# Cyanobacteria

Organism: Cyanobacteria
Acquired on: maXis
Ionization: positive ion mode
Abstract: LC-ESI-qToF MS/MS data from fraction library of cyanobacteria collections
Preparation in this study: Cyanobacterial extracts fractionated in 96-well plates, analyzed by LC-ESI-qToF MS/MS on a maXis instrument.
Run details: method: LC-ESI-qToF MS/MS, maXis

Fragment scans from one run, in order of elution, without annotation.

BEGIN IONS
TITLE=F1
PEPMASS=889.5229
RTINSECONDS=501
448.3023 999
449.3060 355
450.3064 179
464.2761 179
465.2837 81
END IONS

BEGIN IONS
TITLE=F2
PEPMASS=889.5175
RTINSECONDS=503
195.0359 44
217.1107 47
223.1173 45
325.2120 47
374.3178 43
398.1860 42
421.2550 42
448.2866 999
449.2896 297
450.2981 73
462.3853 76
463.2562 44
464.2763 469
464.3425 52
465.2809 143
466.0589 56
466.2264 44
466.2694 56
466.2973 52
466.5382 379
467.5338 49
539.8620 53
560.5487 56
591.2698 49
824.7623 47
848.5923 52
886.3858 46
887.5258 44
END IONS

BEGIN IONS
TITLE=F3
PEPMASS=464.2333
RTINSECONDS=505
158.0889 875
171.1195 609
177.1551 656
193.0429 578
214.2586 546
216.0563 593
217.0839 640
235.1318 749
242.2805 796
249.2144 828
259.9369 687
268.2882 562
273.9390 640
286.2177 625
289.1806 593
289.7899 546
321.2010 546
334.3184 609
356.2268 765
389.4482 999
393.2028 671
395.2806 687
419.2395 578
423.3256 640
423.3558 640
432.3061 562
457.7374 734
END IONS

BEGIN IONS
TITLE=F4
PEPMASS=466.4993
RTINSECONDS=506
111.0818 138
128.0666 126
136.1108 110
154.1167 113
167.1454 138
192.9407 119
242.2832 242
247.1083 129
254.1160 107
291.1292 126
310.1656 123
332.1104 119
335.2321 126
355.2362 116
360.1277 159
369.1733 129
375.1800 123
385.1804 113
399.2898 144
423.1635 113
424.2119 126
427.2437 110
448.3494 113
450.3146 132
451.4045 126
463.3948 110
464.1403 129
464.2749 999
END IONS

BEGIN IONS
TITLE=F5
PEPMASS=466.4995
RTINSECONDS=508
121.0466 129
133.0314 157
133.0865 114
141.1250 117
145.1045 160
153.0520 132
202.0809 111
214.2476 111
235.9753 117
239.1552 132
251.1253 151
283.1772 135
290.1397 111
293.2522 123
299.2895 144
327.2383 132
335.2513 126
336.2356 111
417.0520 126
421.3740 120
423.2957 135
432.2454 154
433.7937 120
463.2832 166
463.7781 154
463.7983 166
464.1502 129
464.2776 999
END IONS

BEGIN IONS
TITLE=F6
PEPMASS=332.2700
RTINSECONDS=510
105.0702 999
122.0964 434
123.0995 116
128.0600 139
131.0924 133
135.0744 122
143.0807 240
145.1042 142
148.1179 148
149.1341 133
155.0371 127
157.1075 197
171.1198 139
173.0956 151
187.1499 148
188.0860 133
207.1348 136
217.1957 125
219.1351 156
227.0872 142
232.2126 127
233.1523 156
239.2341 362
248.9605 136
289.1641 153
313.2770 130
314.2650 119
330.2488 272
END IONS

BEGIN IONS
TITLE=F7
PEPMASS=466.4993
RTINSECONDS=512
121.1056 253
139.1512 206
142.9768 172
231.0711 184
239.2104 240
242.2819 193
243.2894 176
244.9337 184
263.1969 193
265.1953 193
286.1577 214
289.2285 227
295.1732 184
331.2559 172
339.2920 184
363.2233 180
389.2997 193
399.2110 270
429.2018 206
431.3148 180
448.2912 197
463.2734 189
463.2921 287
463.3087 313
463.3418 347
463.7700 373
463.8454 180
464.2776 999
END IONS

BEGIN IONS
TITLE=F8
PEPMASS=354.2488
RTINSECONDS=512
124.0772 802
144.1019 639
145.1067 721
161.1279 655
189.1736 884
243.2056 655
251.2764 868
309.2733 721
312.9967 573
313.2231 573
315.1475 606
331.2997 540
332.1835 802
335.2947 770
351.2355 737
352.2242 999
END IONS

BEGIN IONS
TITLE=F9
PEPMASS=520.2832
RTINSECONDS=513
173.0826 564
185.0804 806
185.1264 564
195.1499 725
235.1323 725
270.3209 806
288.1907 999
298.0960 806
306.2096 725
375.2462 580
392.1746 693
420.2716 532
444.2313 596
458.2876 677
468.1359 612
477.2975 709
478.3282 564
479.3303 580
493.3075 709
517.3356 564
518.3090 644
518.3498 596
END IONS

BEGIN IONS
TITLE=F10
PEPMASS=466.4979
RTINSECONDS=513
141.9581 285
164.0861 436
164.1549 315
215.2504 293
221.2136 473
241.1962 300
251.1219 308
263.0485 428
264.9751 285
270.3163 368
320.8631 443
322.1438 270
332.1763 270
336.1331 300
339.1125 345
353.2074 285
363.3675 270
385.2944 353
397.2974 300
401.7991 300
425.1803 376
426.1449 376
443.1585 353
451.3293 278
463.3193 653
463.7831 571
464.2790 999
464.3253 451
END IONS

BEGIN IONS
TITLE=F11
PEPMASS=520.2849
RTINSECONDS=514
155.1041 393
158.9634 384
172.0972 375
173.0724 375
184.8883 473
241.1931 527
248.1420 348
252.1192 366
268.3051 375
270.3133 366
304.0995 527
305.2246 401
306.2026 580
332.2126 455
335.1199 393
351.2136 375
352.2509 348
421.2774 580
425.3075 446
441.2881 357
455.3281 348
477.3410 999
481.3310 553
482.7812 366
483.1703 348
492.2972 473
518.2443 473
518.3326 455
END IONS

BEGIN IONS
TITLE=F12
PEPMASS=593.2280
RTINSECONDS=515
127.0378 215
131.0903 289
169.1012 215
175.0751 201
207.2639 215
235.0746 279
259.2004 215
320.8598 269
375.2465 264
406.2744 240
415.2541 220
441.0756 225
447.2218 279
461.2275 456
506.2284 294
518.2375 240
521.2396 255
525.0438 235
533.2553 999
534.2684 549
564.2271 338
565.2792 382
575.2658 211
578.2664 206
589.4192 225
590.3978 225
590.4360 211
591.3642 534
END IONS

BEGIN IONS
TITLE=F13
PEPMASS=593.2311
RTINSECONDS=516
111.1157 288
185.9586 198
239.1737 210
249.1241 249
253.1914 194
301.2096 194
305.1588 187
317.1906 210
349.1327 198
392.8805 194
433.1889 202
433.2511 268
445.2177 280
452.8229 284
460.2209 346
461.2341 292
462.2461 362
482.8165 202
505.2261 358
506.2162 245
521.2579 237
533.2521 999
534.2509 575
550.2578 191
562.3502 191
562.8661 202
564.2290 272
565.2802 292
END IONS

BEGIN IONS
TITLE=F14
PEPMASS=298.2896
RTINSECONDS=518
96.0874 264
137.1309 232
139.9857 264
149.1707 302
153.9615 295
167.1406 226
169.1399 264
191.1848 270
228.2291 999
239.2296 408
240.2455 232
240.8997 251
251.2449 245
257.2428 698
261.0806 220
275.2602 308
276.2560 239
END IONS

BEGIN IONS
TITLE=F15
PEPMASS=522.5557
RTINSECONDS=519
181.0991 419
184.8912 790
186.0237 457
193.0849 381
199.1306 495
228.1471 343
245.1520 352
260.1718 514
269.9502 362
270.3217 723
274.1868 362
295.1495 352
305.9308 371
317.9512 409
320.1901 352
325.1577 333
338.9735 333
342.2524 381
347.2097 381
373.2642 400
394.1592 381
397.1628 352
425.4391 333
441.2886 352
483.1881 419
519.3439 438
520.1863 419
520.3270 999
END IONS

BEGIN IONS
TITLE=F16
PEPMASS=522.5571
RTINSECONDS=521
197.0444 631
208.1497 736
224.1110 696
227.1293 618
228.1709 605
228.9590 618
270.3143 526
271.3181 657
303.1565 565
313.2009 539
351.3478 618
381.2941 657
382.1998 578
410.7294 592
414.2554 578
427.3573 539
441.3677 539
453.3222 710
455.1922 605
462.2144 605
466.3268 578
476.1941 578
481.3420 762
497.3590 618
519.3408 775
519.8593 565
520.3408 999
520.4037 657
END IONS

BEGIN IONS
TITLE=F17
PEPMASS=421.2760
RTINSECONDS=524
123.1194 337
158.1142 282
175.1407 257
180.1096 282
188.1215 245
189.1626 245
203.1058 264
226.8056 319
256.1693 300
257.0968 270
263.1194 270
285.3203 306
294.7357 306
295.1963 650
313.2040 919
314.2074 527
315.1985 276
331.2172 999
336.2315 484
337.1223 264
341.1855 245
354.2281 264
383.2234 300
386.2751 270
403.0202 453
419.1833 276
419.2774 607
419.3463 264
END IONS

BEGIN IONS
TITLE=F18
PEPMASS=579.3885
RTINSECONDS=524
185.1535 43
282.3305 43
301.2115 999
302.2141 225
303.2084 46
319.2209 59
442.7019 41
496.3434 49
561.3598 51
576.3552 45
577.3580 55
END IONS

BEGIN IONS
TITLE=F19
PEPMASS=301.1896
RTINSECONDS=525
103.0748 48
111.1155 49
123.1165 41
124.1170 44
173.1544 51
219.1939 44
239.2380 104
240.2415 199
257.2476 362
258.2505 999
259.2542 133
260.2597 45
275.2592 103
276.2590 233
END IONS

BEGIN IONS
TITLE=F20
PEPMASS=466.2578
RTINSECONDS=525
106.0224 136
151.0352 178
199.1050 140
213.7698 169
226.9492 159
242.2847 172
254.1986 149
258.2303 140
269.1853 159
285.0546 143
321.1586 143
331.2281 159
334.2896 175
384.7864 175
399.1669 143
410.8136 188
413.3499 178
419.3092 146
421.3048 169
422.3108 999
423.3155 451
424.3146 172
425.3398 188
426.2881 143
436.1580 140
441.3237 188
441.3714 230
464.2723 658
END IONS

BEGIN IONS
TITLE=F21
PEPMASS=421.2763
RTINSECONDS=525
175.0747 312
212.0889 312
220.9352 305
237.7446 290
260.2066 326
289.2248 298
294.7184 319
295.1953 801
313.2046 786
314.2121 475
322.0577 305
328.2641 361
329.1695 290
331.2147 716
332.6729 305
333.2319 305
336.2153 312
341.2023 354
354.2624 369
359.2038 361
377.2139 312
378.3082 305
383.2231 298
383.3750 312
391.7094 312
401.2126 312
419.2829 999
419.3419 390
END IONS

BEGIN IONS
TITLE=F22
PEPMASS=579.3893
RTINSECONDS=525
301.2111 999
302.2135 279
END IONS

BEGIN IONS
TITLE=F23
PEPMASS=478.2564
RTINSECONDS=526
109.1093 102
186.1402 105
207.1041 117
240.1035 105
245.1548 107
248.1262 115
272.1904 117
297.2035 117
320.8808 113
332.1689 115
333.2431 105
387.2180 111
389.2526 113
434.3127 459
435.2032 124
435.3110 177
435.3609 999
436.3625 753
437.3381 263
441.1996 117
441.3049 152
452.3255 211
453.3693 502
454.3728 109
458.3336 141
475.2644 102
475.3213 263
476.3360 147
END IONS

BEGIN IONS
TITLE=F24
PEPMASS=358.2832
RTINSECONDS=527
105.0697 999
106.0696 280
107.0863 327
109.1030 304
122.0952 245
149.0224 339
166.0132 298
167.0762 269
181.1605 368
187.1486 251
219.2104 251
243.0659 251
246.0497 275
248.9072 356
259.1264 257
269.0811 263
279.2201 286
293.2212 350
294.2291 461
297.7320 263
301.2093 245
302.2495 339
313.1989 286
321.2302 333
327.1947 263
331.2199 467
339.2846 280
341.3017 339
END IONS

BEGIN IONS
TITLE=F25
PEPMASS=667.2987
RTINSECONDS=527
93.0710 217
117.0745 174
181.1605 180
223.0727 190
223.1470 177
257.1095 180
267.0355 187
282.0564 234
301.2092 234
412.3316 177
413.3399 999
477.3563 180
493.2806 194
494.2519 277
505.2702 227
523.3539 438
535.2723 244
551.2711 180
580.3440 180
593.3132 909
594.3120 464
595.3265 488
609.3052 284
639.3240 190
650.3317 200
664.4577 204
665.3107 207
665.4750 244
END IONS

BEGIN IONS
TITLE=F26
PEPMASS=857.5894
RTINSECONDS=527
93.0365 50
149.0977 50
158.1142 47
171.1198 46
189.0176 50
198.0286 50
241.9475 45
249.0924 51
255.2181 50
258.0802 94
301.2119 999
301.2680 61
302.2142 178
320.2432 62
329.1517 50
391.2570 45
404.1753 48
433.3213 51
439.2969 49
456.3219 77
458.2577 46
473.3372 63
526.2474 49
565.9220 48
578.4907 56
579.3577 47
580.4495 47
854.3782 47
END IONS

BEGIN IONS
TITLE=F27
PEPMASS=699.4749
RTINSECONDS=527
139.0386 108
161.0991 132
174.0891 106
189.1681 104
211.0590 102
247.1380 114
285.1422 122
289.1405 104
291.0313 108
292.2612 116
301.2123 999
310.1381 100
316.1584 106
331.1886 146
333.1196 120
355.2180 134
365.2281 114
375.2268 128
430.6951 110
433.2299 112
528.4039 104
531.3961 106
614.3689 168
665.3696 108
681.4153 150
696.4080 106
697.4244 313
697.5336 174
END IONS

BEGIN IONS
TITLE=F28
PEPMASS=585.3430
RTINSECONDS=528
135.0814 168
157.0876 192
202.1684 181
203.1058 202
222.1228 175
232.0935 452
233.1838 178
251.1521 185
260.1256 999
262.2165 188
268.2104 188
273.2023 185
295.1184 188
301.2265 175
313.1776 188
335.2493 250
338.6582 171
348.2470 387
349.2599 209
351.1827 188
446.4017 199
508.2978 178
546.6787 195
557.3540 178
559.3550 233
566.3574 205
583.2896 202
583.3972 356
END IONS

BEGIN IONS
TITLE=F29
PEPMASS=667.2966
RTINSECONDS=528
139.0761 210
174.1468 210
192.1163 247
296.1891 222
301.2134 344
313.2008 218
318.2560 231
331.2594 235
351.1687 218
384.2405 222
415.2438 243
493.2625 437
505.2298 218
535.2626 267
538.2453 247
593.3130 999
593.3906 315
594.3093 659
595.3226 291
596.3246 368
609.3082 303
623.5009 259
631.3948 227
647.3518 218
649.3589 247
663.4157 247
665.2766 243
665.4371 295
END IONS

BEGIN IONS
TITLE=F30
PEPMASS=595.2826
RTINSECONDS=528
121.0837 344
217.1107 324
274.1831 403
293.2075 377
295.1916 999
301.2093 503
313.2004 437
314.2079 410
315.2300 542
331.2120 536
332.2195 456
339.2223 311
421.2305 337
453.2839 351
465.2172 351
467.2695 351
481.2711 324
483.2751 351
493.2596 331
509.2675 410
537.2747 615
552.4335 377
566.3101 351
567.3296 536
581.2981 318
592.3395 331
592.5288 371
593.3828 562
END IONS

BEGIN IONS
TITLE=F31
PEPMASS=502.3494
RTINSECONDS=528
123.1194 379
127.1251 492
135.1160 435
145.0971 379
159.0461 427
161.1026 532
163.0773 459
174.0943 403
177.0574 427
185.0858 451
187.1132 443
189.1661 451
201.0864 387
215.1744 451
225.0979 435
243.2161 451
263.1451 411
301.2105 516
307.2438 379
309.2635 588
323.6845 540
337.2538 846
338.2465 403
365.2521 693
403.3238 411
437.2351 451
462.2997 435
499.3140 999
END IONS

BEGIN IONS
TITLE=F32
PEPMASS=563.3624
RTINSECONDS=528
69.0156 86
132.0760 94
139.0738 119
145.0659 94
149.0827 104
161.0649 100
164.1037 459
167.1045 102
179.1071 94
180.1123 102
210.1128 110
212.2050 113
238.1433 999
239.1479 377
240.1534 98
265.2892 102
271.1751 85
281.2884 94
284.0781 86
312.2509 96
363.1701 100
369.2465 119
560.1226 88
560.4074 96
561.2272 98
561.3541 148
561.3690 131
561.4342 115
END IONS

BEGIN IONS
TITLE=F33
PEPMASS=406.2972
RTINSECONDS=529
105.0679 222
123.1172 192
135.1160 177
138.0503 222
147.1171 200
150.0865 189
164.1064 189
167.0736 189
178.1259 181
192.1335 298
221.1729 581
222.1799 215
223.1618 185
228.0446 185
236.1599 253
239.0318 170
241.1898 222
250.1750 999
251.1794 189
266.1707 336
270.9851 222
271.2445 185
280.2216 174
301.2162 170
337.1357 170
339.2223 215
379.1448 238
404.3099 177
END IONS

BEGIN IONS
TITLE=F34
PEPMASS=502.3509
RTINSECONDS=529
95.0837 456
123.1172 543
160.9890 572
171.1146 737
174.0366 495
175.1065 446
177.0574 660
185.1299 999
191.0706 476
201.1682 534
217.1208 505
224.1564 495
227.1502 582
233.1200 485
241.1179 446
241.1960 514
261.1640 514
269.2214 446
295.1731 446
309.2509 582
315.1898 466
332.2958 466
337.2519 980
365.2436 873
369.2131 563
380.2497 630
486.1353 476
499.3464 543
END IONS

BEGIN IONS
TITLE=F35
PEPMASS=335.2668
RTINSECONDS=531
92.0603 391
95.0837 348
105.0740 452
109.1030 391
121.0981 495
135.1160 356
149.1366 452
163.1430 321
171.1172 365
189.1230 469
189.1735 426
191.1772 443
195.1192 330
204.1192 408
221.1513 348
247.0430 348
255.1481 478
267.2012 495
273.2351 408
276.2492 391
294.2378 400
297.2549 321
313.7784 391
331.2155 452
333.1493 643
333.2047 391
333.2769 999
333.3389 426
END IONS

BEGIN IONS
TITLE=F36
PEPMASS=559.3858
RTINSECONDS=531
122.0598 661
135.0050 676
135.0952 553
198.9535 676
212.1615 999
216.9318 784
223.0905 692
226.9583 784
259.1712 553
277.1328 615
281.0881 738
292.0843 768
300.1983 707
301.2094 615
302.2148 615
342.3035 661
345.1806 553
365.1899 645
370.1913 768
397.3169 692
410.1931 599
417.2586 645
431.1410 553
438.2507 692
489.4043 876
531.2797 630
557.4271 661
557.6836 661
END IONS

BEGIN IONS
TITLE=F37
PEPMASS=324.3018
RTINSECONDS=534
126.1355 373
129.1249 434
153.0641 434
167.1456 484
184.1666 373
188.1269 353
209.1842 363
209.2073 424
247.2386 969
265.2538 999
283.2625 353
284.2884 373
285.2796 434
305.2487 394
322.1864 414
322.2864 384
END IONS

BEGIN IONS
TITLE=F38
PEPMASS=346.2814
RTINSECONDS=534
114.9844 810
125.0986 773
157.1000 810
166.0439 848
173.0380 679
173.0956 924
185.9664 961
193.0902 773
193.8651 773
199.0602 942
221.1039 717
267.1167 697
269.1496 697
271.1737 754
276.2095 905
302.2459 886
305.2503 717
316.0946 660
317.1779 735
319.7626 830
325.2469 980
327.2054 641
343.1875 999
344.0726 660
344.3495 717
END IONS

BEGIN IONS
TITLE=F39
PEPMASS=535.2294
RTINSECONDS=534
135.1114 577
199.1668 474
242.1981 505
251.1249 495
258.1856 443
264.1627 515
309.2977 464
312.1629 474
330.1594 464
348.2517 546
406.2625 536
414.2486 464
433.1981 618
434.2381 598
435.2487 546
447.2137 876
448.2244 814
455.3108 453
461.2251 732
465.2817 453
491.3212 742
506.2839 711
506.3917 536
507.2613 999
519.3918 474
532.3463 721
533.3221 649
533.3819 474
END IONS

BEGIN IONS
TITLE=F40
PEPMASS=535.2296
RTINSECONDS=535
135.0605 259
137.1309 259
265.2568 289
296.1891 295
305.1689 283
306.2115 295
310.3062 319
327.1910 265
383.7220 343
405.2094 295
407.2650 367
421.2346 283
434.2478 445
435.2073 367
435.2532 644
447.2184 999
448.2201 674
448.2610 548
463.2918 409
498.2866 301
506.2367 331
507.2744 987
507.3494 265
508.2866 271
516.3449 277
532.3571 427
533.2892 313
533.3421 403
END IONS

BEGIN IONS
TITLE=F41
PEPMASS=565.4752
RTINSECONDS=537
110.1090 86
121.1012 122
127.1481 77
129.1090 102
149.1333 111
151.1649 86
153.1287 125
165.1682 79
171.1442 74
177.1642 94
178.1684 96
181.1658 82
195.1775 86
199.1726 136
212.0050 77
213.1838 85
247.2416 188
248.2477 79
265.2517 999
266.2549 271
283.2636 538
284.2636 134
467.3998 82
497.2833 80
529.5010 179
530.4926 106
547.5058 176
548.5082 156
END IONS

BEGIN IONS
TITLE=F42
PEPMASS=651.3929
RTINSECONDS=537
125.0964 379
139.0362 656
140.1480 372
149.0224 408
189.1242 394
198.0621 386
207.1013 635
211.0621 562
253.1024 583
263.1240 576
291.1861 357
293.1460 350
295.1487 547
298.1474 350
303.1494 372
335.1448 620
360.1734 423
363.1852 357
377.1884 445
405.2542 663
423.2387 481
476.2763 386
496.3299 357
531.3318 430
537.2625 416
549.3333 999
649.4484 437
649.5070 635
END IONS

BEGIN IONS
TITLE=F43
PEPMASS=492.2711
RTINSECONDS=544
157.0849 600
163.1061 953
214.1597 984
231.1736 645
264.1365 600
269.2994 600
276.1134 707
288.9209 691
320.1609 814
329.8410 538
341.2144 584
354.2133 707
387.2762 661
408.2005 676
423.3379 999
426.3290 538
429.2011 553
435.3521 538
436.1494 861
449.3779 691
454.7713 600
475.3211 799
489.2673 600
489.3395 492
490.3246 876
END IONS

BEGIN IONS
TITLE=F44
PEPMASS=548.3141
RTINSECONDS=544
121.0638 260
137.0957 254
138.0510 435
141.0349 406
143.0860 231
158.9656 237
169.0956 243
211.0644 276
237.1191 237
268.2948 243
292.1876 999
293.2025 271
317.2023 243
343.3198 310
371.2558 260
386.8339 243
406.2566 807
407.2652 446
425.2083 237
456.2872 248
458.3507 271
480.1915 316
481.2658 372
483.3400 265
509.8637 288
521.3201 310
546.4108 378
546.5942 237
END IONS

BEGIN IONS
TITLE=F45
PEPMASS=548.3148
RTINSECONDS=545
117.0932 110
145.1042 143
174.9484 156
197.1391 117
199.1724 123
201.1681 158
237.1346 128
238.1190 120
274.1814 117
275.1854 115
290.9428 110
292.1880 999
293.1913 261
294.1909 107
310.1974 107
343.2721 161
381.2947 138
406.2550 792
407.2595 115
457.2443 110
504.2596 135
521.3340 135
532.4127 107
545.3318 110
545.4079 143
546.2998 141
546.3967 135
546.4551 115
END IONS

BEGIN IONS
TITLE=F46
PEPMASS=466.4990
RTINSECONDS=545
123.0818 823
129.9899 999
131.0901 661
141.1271 617
157.1124 588
174.1021 794
208.0520 573
236.0482 602
242.2802 617
252.1726 602
283.2068 573
293.2891 617
323.2477 602
327.2124 529
330.2460 529
336.1729 617
346.3088 735
351.8958 573
382.1878 544
399.2743 544
401.2086 720
403.2683 573
417.2341 544
425.2126 617
427.2787 529
463.2743 588
463.7593 529
464.2854 823
END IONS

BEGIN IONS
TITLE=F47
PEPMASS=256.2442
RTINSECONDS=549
50.9878 701
98.0948 631
98.9716 614
111.1155 842
123.1194 911
133.1023 736
139.1206 999
158.0965 701
213.9183 683
214.0783 736
233.0379 736
238.2527 666
END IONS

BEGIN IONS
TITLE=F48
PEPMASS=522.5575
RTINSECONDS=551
105.1454 402
149.1366 392
156.0744 383
163.1444 504
163.9077 402
170.1011 523
187.1050 430
197.1141 448
226.1139 411
252.2423 355
261.2187 467
270.3228 485
299.1136 560
312.3458 485
384.2132 374
411.3303 392
418.4341 392
424.1100 458
438.2883 467
455.2840 439
456.3134 402
463.4983 355
464.5140 411
496.7556 402
519.3592 999
519.8228 495
520.3921 411
520.5800 411
END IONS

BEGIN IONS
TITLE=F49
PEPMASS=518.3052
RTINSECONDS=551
107.9693 476
112.1139 702
162.0485 488
197.1085 559
208.0693 714
221.0626 535
222.0784 476
249.0735 511
250.0713 511
253.0647 619
276.0840 725
291.2485 595
292.1660 464
381.1775 619
381.2979 738
389.9594 488
392.3281 583
403.1919 488
463.3141 511
475.9465 535
477.1322 464
479.3206 535
490.3776 523
500.3314 559
515.3350 654
515.3779 619
516.4094 725
518.3032 999
END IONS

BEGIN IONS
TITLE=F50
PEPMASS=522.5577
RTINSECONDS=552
150.0390 562
150.1317 746
151.0399 597
159.1161 608
218.0993 586
225.0945 471
237.0791 505
258.9178 471
270.3195 999
288.9302 517
305.1161 494
309.2342 471
313.2213 608
320.9193 494
360.1917 482
363.1808 459
371.1751 517
382.2339 517
387.2642 459
403.9545 471
406.6782 586
414.7947 505
455.2794 505
455.7983 724
475.3250 494
481.3633 517
489.3506 586
520.3344 655
END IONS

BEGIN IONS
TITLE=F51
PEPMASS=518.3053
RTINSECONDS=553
162.0937 336
172.0916 352
175.1087 319
185.8875 410
219.9012 344
247.1239 303
269.1360 328
270.3188 393
309.8362 500
322.1965 459
329.0031 369
332.2009 344
349.1948 319
365.2387 369
381.3015 311
419.2924 344
430.9089 377
448.9307 328
451.3156 426
452.3452 737
453.3617 311
474.1114 328
474.2977 295
481.3210 385
497.3401 303
515.3633 352
516.1812 319
516.4053 999
END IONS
